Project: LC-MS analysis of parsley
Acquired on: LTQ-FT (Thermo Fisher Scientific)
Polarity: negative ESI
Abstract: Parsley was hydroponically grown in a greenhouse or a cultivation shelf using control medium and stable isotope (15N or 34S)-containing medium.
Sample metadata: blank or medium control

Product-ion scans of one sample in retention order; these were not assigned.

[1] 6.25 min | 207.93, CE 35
mass_to_charge: [137.24,145.83,162.05,163.80]
h: [0.01,0.84,0.03,1.00]

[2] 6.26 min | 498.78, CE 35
mass_to_charge: [147.01,190.75,351.85,352.87,365.06,409.14,422.95,453.00,454.89,455.92,464.91,468.41,480.87,498.77]
h: [0.05,0.09,0.09,1.00,0.06,0.03,0.04,0.06,0.15,0.09,0.05,0.06,0.03,0.02]

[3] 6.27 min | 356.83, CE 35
mass_to_charge: [160.83,227.07,228.12,251.18,267.06,268.88,277.13,289.12,294.89,311.04,312.69,318.23,338.70]
h: [0.02,0.04,0.01,0.05,0.08,0.07,0.05,0.06,1.00,0.29,0.44,0.02,0.10]

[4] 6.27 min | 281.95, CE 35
mass_to_charge: [153.08,173.04,212.82,219.76,235.95,237.76,239.30,246.06,249.93,251.07,253.49,263.88]
h: [0.01,0.02,0.02,0.01,1.00,0.07,0.02,0.06,0.03,0.02,0.01,0.21]

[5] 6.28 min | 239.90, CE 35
mass_to_charge: [151.96,193.98,195.91,224.84]
h: [0.09,0.02,1.00,0.08]

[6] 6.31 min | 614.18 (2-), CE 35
mass_to_charge: [309.95,467.89,512.23,524.74,567.87,569.60,570.45,584.56,599.28,604.70]
h: [0.17,0.09,0.30,0.23,1.00,0.14,0.13,0.07,0.15,0.09]

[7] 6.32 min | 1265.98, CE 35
mass_to_charge: [1106.04]
h: [1.00]

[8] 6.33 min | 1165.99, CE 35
mass_to_charge: [784.03,906.44,1005.91]
h: [0.14,0.05,1.00]

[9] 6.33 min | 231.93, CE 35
mass_to_charge: [165.96,186.02,187.83]
h: [0.01,0.01,1.00]

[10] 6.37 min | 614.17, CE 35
mass_to_charge: [333.46,433.69,523.87,525.84,540.83,545.85,548.22,554.44,559.96,567.91,568.93,578.87,591.22,595.65]
h: [0.18,0.46,1.00,0.50,0.25,0.14,0.45,0.33,0.95,0.31,0.41,0.39,0.46,0.69]

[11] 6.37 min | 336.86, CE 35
mass_to_charge: [146.91,188.75,190.86,262.92,274.93,290.98,292.87,306.78,309.28,310.11,310.78,313.50,318.95]
h: [0.14,0.02,1.00,0.12,0.02,0.01,0.52,0.02,0.02,0.02,0.01,0.06,0.05]

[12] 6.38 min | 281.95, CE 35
mass_to_charge: [235.94,238.00,246.85,253.96,263.94]
h: [1.00,0.03,0.01,0.01,0.18]

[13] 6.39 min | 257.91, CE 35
mass_to_charge: [140.05,155.22,168.01,211.00,212.07,213.79,219.86,221.90,229.80,230.82,239.15,239.99,242.68,257.73]
h: [0.06,0.04,0.15,0.33,0.47,0.17,0.33,0.33,0.06,0.05,0.10,1.00,0.07,0.04]

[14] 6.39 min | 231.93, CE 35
mass_to_charge: [143.80,187.85,213.95]
h: [0.02,1.00,0.02]

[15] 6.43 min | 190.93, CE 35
mass_to_charge: [146.86]
h: [1.00]

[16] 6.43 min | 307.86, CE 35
mass_to_charge: [217.83,219.78,235.77,261.01,262.03,263.90]
h: [0.02,0.02,0.02,0.02,0.01,1.00]

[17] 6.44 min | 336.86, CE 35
mass_to_charge: [102.95,146.92,190.93,206.91,218.86,262.95,274.94,280.77,290.85,292.83,293.44,307.65,308.99,319.12]
h: [0.02,0.07,1.00,0.03,0.02,0.02,0.02,0.01,0.26,0.75,0.03,0.02,0.02,0.03]

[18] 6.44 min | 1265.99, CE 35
mass_to_charge: [1105.96,1241.64]
h: [1.00,0.74]

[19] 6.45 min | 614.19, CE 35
mass_to_charge: [306.05,333.87,467.93,469.84,523.88,539.47,552.84,567.80,569.65,583.21,597.01,602.45,614.40]
h: [0.40,0.22,1.00,0.17,0.55,0.31,0.19,0.14,0.07,0.35,0.60,0.46,0.06]

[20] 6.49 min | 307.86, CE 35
mass_to_charge: [215.97,218.04,220.01,235.84,260.77,261.94,263.89,269.91]
h: [0.01,0.01,0.02,0.02,0.04,0.03,1.00,0.01]

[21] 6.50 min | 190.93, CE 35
mass_to_charge: [146.82]
h: [1.00]

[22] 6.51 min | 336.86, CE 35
mass_to_charge: [146.79,190.93,205.07,245.95,262.97,268.80,275.02,279.18,290.15,291.01,292.85,319.17,322.84,336.79]
h: [0.14,1.00,0.03,0.03,0.11,0.03,0.04,0.06,0.02,0.38,0.88,0.03,0.03,0.03]

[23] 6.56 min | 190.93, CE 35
mass_to_charge: [146.94]
h: [1.00]

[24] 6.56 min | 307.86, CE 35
mass_to_charge: [216.05,217.91,219.83,261.01,261.84,263.89]
h: [0.02,0.03,0.02,0.04,0.02,1.00]

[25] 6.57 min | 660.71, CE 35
mass_to_charge: [218.74,262.38,262.99,265.11,352.95,571.07,598.73,614.74,616.87,624.56,638.24,642.96]
h: [0.08,0.03,0.14,0.03,1.00,0.05,0.02,0.05,0.29,0.27,0.14,0.08]

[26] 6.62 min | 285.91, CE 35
mass_to_charge: [239.96,241.99,267.93]
h: [1.00,0.05,0.03]

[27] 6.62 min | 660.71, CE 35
mass_to_charge: [218.90,262.97,325.42,352.88,514.95,554.49,560.59,570.87,588.88,614.53,638.06,638.88]
h: [0.19,0.06,0.05,1.00,0.04,0.03,0.06,0.52,0.03,0.31,0.05,0.11]

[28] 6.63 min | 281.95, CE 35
mass_to_charge: [235.90,237.46,238.18,245.89,253.91,261.60,264.07]
h: [1.00,0.01,0.05,0.01,0.05,0.01,0.20]

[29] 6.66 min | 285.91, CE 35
mass_to_charge: [239.97,241.88,267.80]
h: [1.00,0.02,0.02]

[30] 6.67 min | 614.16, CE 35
mass_to_charge: [198.80,229.06,479.06,516.04,523.96,540.53,549.65,570.28,591.23,595.51]
h: [0.47,0.23,0.24,0.36,1.00,0.14,0.18,0.20,0.78,0.51]

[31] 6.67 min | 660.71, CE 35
mass_to_charge: [219.08,262.89,352.96,524.28,573.73,603.02,614.66,632.33,637.16,643.07,660.58]
h: [0.05,0.05,1.00,0.24,0.06,0.13,0.16,0.05,0.22,0.37,0.05]

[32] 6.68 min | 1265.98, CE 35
mass_to_charge: [1197.54,1265.93]
h: [1.00,0.45]

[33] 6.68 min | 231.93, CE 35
mass_to_charge: [185.94,187.91,189.28,191.97,213.85,216.94]
h: [0.02,1.00,0.02,0.03,0.01,0.01]

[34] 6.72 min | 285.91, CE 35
mass_to_charge: [214.09,226.31,239.98,241.94,255.97,268.17]
h: [0.01,0.01,1.00,0.03,0.01,0.02]

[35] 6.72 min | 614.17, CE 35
mass_to_charge: [304.87,463.84,467.84,468.94,523.83,526.95,567.77,569.51,595.71]
h: [0.36,0.35,0.34,0.27,1.00,0.11,0.31,0.23,0.51]

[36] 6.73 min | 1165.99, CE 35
mass_to_charge: [1006.18]
h: [1.00]

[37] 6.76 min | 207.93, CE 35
mass_to_charge: [145.92,161.96,163.79,179.97,190.14,198.69]
h: [0.98,0.09,1.00,0.02,0.02,0.02]

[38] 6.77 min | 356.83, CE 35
mass_to_charge: [269.15,269.97,271.20,283.05,294.93,295.80,310.45,311.14,312.87,338.94]
h: [0.02,0.02,0.03,0.02,1.00,0.04,0.03,0.09,0.51,0.08]

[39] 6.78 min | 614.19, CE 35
mass_to_charge: [467.80,525.87,546.20,568.00,569.79,570.69,598.71]
h: [0.17,1.00,0.15,0.06,0.23,0.10,0.27]

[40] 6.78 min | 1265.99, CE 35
mass_to_charge: [905.91,1005.87,1106.35]
h: [0.23,0.60,1.00]

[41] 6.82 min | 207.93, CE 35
mass_to_charge: [117.45,119.76,145.86,161.87,163.30,163.90]
h: [0.02,0.02,1.00,0.07,0.13,0.80]

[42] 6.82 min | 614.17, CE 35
mass_to_charge: [215.81,422.72,433.96,467.68,469.81,521.94,523.86,525.48,539.73,561.63,568.62,590.97,595.94,596.55]
h: [0.10,0.23,0.14,0.18,0.06,0.33,0.14,0.14,0.05,0.14,0.05,1.00,0.06,0.10]

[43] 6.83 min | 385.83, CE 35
mass_to_charge: [240.61,279.72,295.99,317.87,338.33,339.78,340.45,362.59,366.57,367.52,370.83,371.47]
h: [0.01,0.01,0.02,0.01,0.03,1.00,0.04,0.05,0.01,0.10,0.02,0.04]

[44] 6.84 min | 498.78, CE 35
mass_to_charge: [146.87,190.94,262.90,265.09,352.18,352.91,408.84,410.96,452.91,470.73,478.02,480.85,486.31,489.70]
h: [0.13,0.24,0.49,0.07,0.49,1.00,0.07,0.10,0.51,0.23,0.17,0.17,0.13,0.12]

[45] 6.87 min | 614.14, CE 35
mass_to_charge: [421.83,469.03,470.15,523.72,525.79,568.72,588.47,595.78,612.64]
h: [0.11,1.00,0.45,0.93,0.22,0.27,0.75,0.14,0.23]

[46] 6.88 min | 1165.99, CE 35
mass_to_charge: [905.94,1006.09,1048.75,1166.19]
h: [0.06,1.00,0.06,0.39]

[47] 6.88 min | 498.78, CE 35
mass_to_charge: [147.15,191.15,352.97,409.07,436.96,439.55,451.51,452.82,454.25,462.06,470.90,478.87,480.98,499.11]
h: [0.08,0.23,1.00,0.07,0.07,0.11,0.08,0.70,0.16,0.12,0.30,0.06,0.15,0.10]

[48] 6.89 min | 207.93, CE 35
mass_to_charge: [145.91,161.87,163.28,163.93,165.14,191.10]
h: [0.93,0.06,0.18,1.00,0.03,0.02]

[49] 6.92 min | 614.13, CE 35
mass_to_charge: [378.91,467.83,479.92,521.99,523.61,545.66,547.06,568.10,586.42,591.34,596.06]
h: [0.16,0.93,0.41,0.33,0.42,0.36,0.30,1.00,0.14,0.39,0.54]

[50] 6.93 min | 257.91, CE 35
mass_to_charge: [167.83,171.10,179.04,183.88,185.46,188.21,211.03,212.07,213.75,214.42,219.95,222.01,230.18,240.00]
h: [0.03,0.04,0.11,0.03,0.04,0.11,0.18,0.57,0.35,0.21,0.29,1.00,0.05,1.00]

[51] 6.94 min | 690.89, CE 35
mass_to_charge: [518.82,544.81,607.88,622.01,644.44,690.59]
h: [0.06,0.12,1.00,0.41,0.42,0.11]

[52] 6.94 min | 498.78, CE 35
mass_to_charge: [190.98,265.11,352.99,408.97,421.91,452.79,454.31,455.93,462.92,470.89,478.71,480.84,482.84,498.86]
h: [0.52,0.05,1.00,0.18,0.11,0.58,0.08,0.03,0.08,0.06,0.06,0.14,0.06,0.03]

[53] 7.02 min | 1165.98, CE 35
mass_to_charge: [953.88,1005.95,1108.52]
h: [0.05,1.00,0.28]

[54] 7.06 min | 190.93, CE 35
mass_to_charge: [102.98,146.90]
h: [0.01,1.00]

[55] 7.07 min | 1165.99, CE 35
mass_to_charge: [906.25,1005.96,1147.70]
h: [0.20,1.00,0.14]

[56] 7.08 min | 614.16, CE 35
mass_to_charge: [467.80,523.62,525.04,539.86,540.75,551.89,569.27,570.84,582.17,588.39,590.27,596.00,605.16]
h: [0.19,1.00,0.08,0.69,0.10,0.30,0.47,0.17,0.49,0.24,0.29,0.24,0.74]

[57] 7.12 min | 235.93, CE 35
mass_to_charge: [101.90,145.91,189.87,191.15,191.92]
h: [0.01,1.00,0.01,0.03,0.09]

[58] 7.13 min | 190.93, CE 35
mass_to_charge: [102.88,146.90]
h: [0.02,1.00]

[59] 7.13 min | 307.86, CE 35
mass_to_charge: [215.99,219.73,260.92,261.94,263.86]
h: [0.04,0.02,0.03,0.02,1.00]

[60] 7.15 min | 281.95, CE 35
mass_to_charge: [235.98,237.94,245.05,245.85,263.90,265.00]
h: [1.00,0.05,0.02,0.01,0.16,0.03]
